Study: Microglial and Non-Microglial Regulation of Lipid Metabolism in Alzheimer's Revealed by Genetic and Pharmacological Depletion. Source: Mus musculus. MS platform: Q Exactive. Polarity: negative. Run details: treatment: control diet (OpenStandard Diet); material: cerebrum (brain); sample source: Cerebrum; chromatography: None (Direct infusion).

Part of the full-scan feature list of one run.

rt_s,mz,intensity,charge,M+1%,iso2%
33,821.543,6.4e4,-,-,-
33,655.308,6.2e4,-,-,-
33,700.525,5.9e4,-,-,-
33,824.937,5.8e4,-,-,-
33,564.278,5.7e4,-,-,-
33,992.416,5.6e4,-,-,-
33,623.466,5.3e4,-,-,-
33,852.572,5.2e4,-,-,-
33,789.476,5.1e4,-,-,-
33,722.970,5.1e4,-,-,-
33,608.951,4.9e4,-,-,-
33,752.006,4.9e4,-,-,-
33,809.612,4.7e4,-,-,-
33,550.518,4.7e4,-,-,-
33,562.518,4.7e4,-,-,-
33,840.932,4.6e4,-,-,-
33,771.475,4.4e4,2,79,-
33,892.641,4.3e4,-,-,-
33,783.930,4.0e4,-,-,-
33,966.916,3.9e4,-,-,-
33,750.480,3.4e4,-,-,-
33,913.578,3.4e4,-,-,-
33,862.554,3.4e4,-,-,-
33,662.338,2.9e4,-,-,-
33,605.317,2.9e4,-,-,-
33,779.576,2.9e4,-,-,-
33,820.511,1.5e5,1,39,-
33,643.381,1.5e5,1,34,-
33,626.949,1.5e5,-,-,-
33,560.453,1.4e5,-,-,-
33,942.923,1.3e5,-,-,-
33,809.935,1.3e5,-,-,-
33,887.845,1.2e5,-,-,-
33,808.928,1.2e5,-,-,-
33,760.484,1.2e5,2,140,-
33,814.558,1.2e5,-,-,-
33,862.605,1.2e5,1,54,-
33,780.516,1.2e5,-,-,-
33,941.917,1.1e5,-,-,-
33,763.508,1.1e5,-,-,-
33,643.445,1.1e5,-,-,-
33,876.428,1.0e5,-,-,-
33,725.993,1.0e5,-,-,-
33,917.486,1.0e5,1,48,-
33,843.432,1.0e5,-,-,-
33,793.435,1.0e5,-,-,-
33,806.495,9.9e4,-,-,-
33,758.931,9.8e4,-,-,-
33,713.492,9.6e4,1,52,-
33,850.927,9.2e4,-,-,-
33,767.935,9.2e4,-,-,-
33,598.359,9.1e4,-,-,-
33,860.589,9.0e4,-,-,-
33,900.924,8.8e4,-,-,-
33,800.931,8.8e4,-,-,-
33,817.932,8.6e4,-,-,-
33,699.494,8.5e4,1,45,-
33,785.488,8.5e4,-,-,-
33,708.934,8.2e4,2,139,-
33,650.401,7.8e4,-,-,-
33,867.929,7.8e4,-,-,-
33,600.944,7.7e4,-,-,-
33,830.533,7.6e4,1,54,-
33,750.934,7.5e4,-,-,-
33,581.513,7.5e4,-,-,-
33,856.927,7.4e4,-,-,-
33,776.435,7.2e4,2,78,-
33,909.423,7.1e4,-,-,-
33,601.950,6.7e4,-,-,-
33,892.615,6.7e4,-,-,-
33,728.376,6.6e4,-,-,-
33,990.923,6.4e4,-,-,-
33,759.977,6.3e4,-,-,-
33,764.522,6.2e4,1,70,-
33,800.542,6.1e4,-,-,-
33,712.483,6.0e4,-,-,-
33,833.928,5.9e4,-,-,-
33,785.550,5.9e4,-,-,-
33,626.444,5.8e4,-,-,-
33,844.605,5.7e4,-,-,-
33,665.438,5.7e4,-,-,-
33,691.943,5.6e4,-,-,-
33,854.495,5.5e4,1,81,-
33,887.608,5.3e4,-,-,-
33,774.526,5.2e4,-,-,-
33,584.416,5.2e4,-,-,-
33,607.471,5.1e4,-,-,-
33,742.537,5.1e4,-,-,-
33,596.469,5.0e4,-,-,-
33,558.953,5.0e4,-,-,-
33,806.528,4.9e4,-,-,-
33,943.425,4.9e4,-,-,-
33,730.545,4.9e4,-,-,-
33,699.476,4.8e4,-,-,-
33,658.937,4.8e4,-,-,-
33,960.932,4.7e4,-,-,-
33,565.518,4.6e4,-,-,-
33,621.450,4.6e4,-,-,-
33,889.482,4.5e4,-,-,-
33,754.573,4.5e4,-,-,-
33,605.455,4.3e4,-,-,-
33,641.946,4.3e4,-,-,-
33,759.535,4.2e4,-,-,-
33,721.962,4.2e4,-,-,-
33,630.958,4.1e4,-,-,-
33,591.949,4.1e4,-,-,-
33,729.455,4.1e4,-,-,-
33,756.934,4.0e4,-,-,-
33,818.531,4.0e4,-,-,-
33,948.838,4.0e4,-,-,-
33,841.924,3.8e4,-,-,-
33,593.492,3.8e4,-,-,-
33,716.521,3.7e4,-,-,-
33,796.483,3.7e4,-,-,-
33,588.322,3.6e4,-,-,-
33,690.386,3.6e4,-,-,-
33,685.444,3.6e4,-,-,-
33,729.542,3.5e4,-,-,-
33,710.431,3.4e4,-,-,-
33,870.620,3.2e4,-,-,-
33,974.916,3.2e4,-,-,-
33,683.499,3.1e4,-,-,-
33,902.636,3.1e4,-,-,-
33,734.415,3.0e4,-,-,-
33,752.847,1.6e4,-,-,-
34,724.945,5.8e4,-,-,-
34,803.561,4.0e4,-,-,-
34,870.944,3.4e4,-,-,-
34,679.358,3.0e4,-,-,-
34,586.322,3.0e4,-,-,-
34,759.434,2.9e4,-,-,-
34,751.436,2.6e4,-,-,-
34,867.504,2.2e4,-,-,-
34,583.229,1.9e4,-,-,-
35,762.494,4.4e4,-,-,-
35,801.545,2.0e4,-,-,-
35,951.423,1.8e4,-,-,-
38,751.001,1.5e5,2,47,-
38,772.395,1.4e5,-,-,-
38,812.541,1.3e5,-,-,-
38,866.502,1.2e5,-,-,-
38,973.548,1.1e5,1,51,-
38,713.492,8.4e4,-,-,-
38,909.927,7.3e4,-,-,-
38,726.438,7.1e4,-,-,-
38,959.923,6.9e4,1,58,-
38,844.605,6.8e4,-,-,-
38,557.309,6.7e4,-,-,-
38,807.498,6.6e4,-,-,-
38,774.496,6.6e4,-,-,-
38,553.278,6.3e4,-,-,-
38,614.463,5.8e4,-,-,-
38,860.939,5.6e4,-,-,-
38,852.573,5.4e4,-,-,-
38,812.578,5.1e4,-,-,-
38,776.939,5.0e4,-,-,-
38,808.568,4.9e4,-,-,-
38,846.524,4.5e4,-,-,-
38,796.511,4.3e4,-,-,-
38,617.330,4.1e4,-,-,-
38,564.278,3.9e4,-,-,-
38,771.476,3.9e4,-,-,-
38,819.516,3.9e4,-,-,-
38,575.315,3.9e4,-,-,-
38,639.461,3.5e4,-,-,-
38,599.319,3.5e4,-,-,-
38,733.483,3.5e4,-,-,-
38,600.510,3.4e4,-,-,-
38,993.422,3.4e4,-,-,-
38,907.531,3.4e4,-,-,-
38,831.414,3.2e4,-,-,-
38,830.590,3.1e4,-,-,-
38,988.841,3.1e4,-,-,-
38,893.931,3.0e4,-,-,-
38,740.511,2.9e4,-,-,-
38,741.940,2.9e4,-,-,-
38,970.936,2.7e4,-,-,-
38,976.781,2.7e4,-,-,-
38,605.455,2.6e4,-,-,-
39,943.538,1.5e5,1,61,-
39,909.547,1.5e5,-,-,-
39,801.403,1.4e5,1,31,-
39,773.530,1.3e5,-,-,-
39,907.635,1.1e5,1,18,-
39,772.526,9.3e4,-,-,-
39,674.396,8.8e4,-,-,-
39,806.544,8.3e4,-,-,-
39,913.527,8.2e4,-,-,-
39,587.319,8.2e4,-,-,-
39,703.299,7.8e4,-,-,-
39,591.476,7.3e4,-,-,-
39,704.404,6.6e4,-,-,-
39,759.465,6.2e4,-,-,-
39,758.531,6.1e4,-,-,-
39,689.393,6.0e4,-,-,-
39,618.329,5.5e4,-,-,-
39,658.937,5.5e4,-,-,-
39,997.825,5.3e4,1,59,-
39,776.556,5.2e4,1,53,-
39,861.592,5.2e4,-,-,-
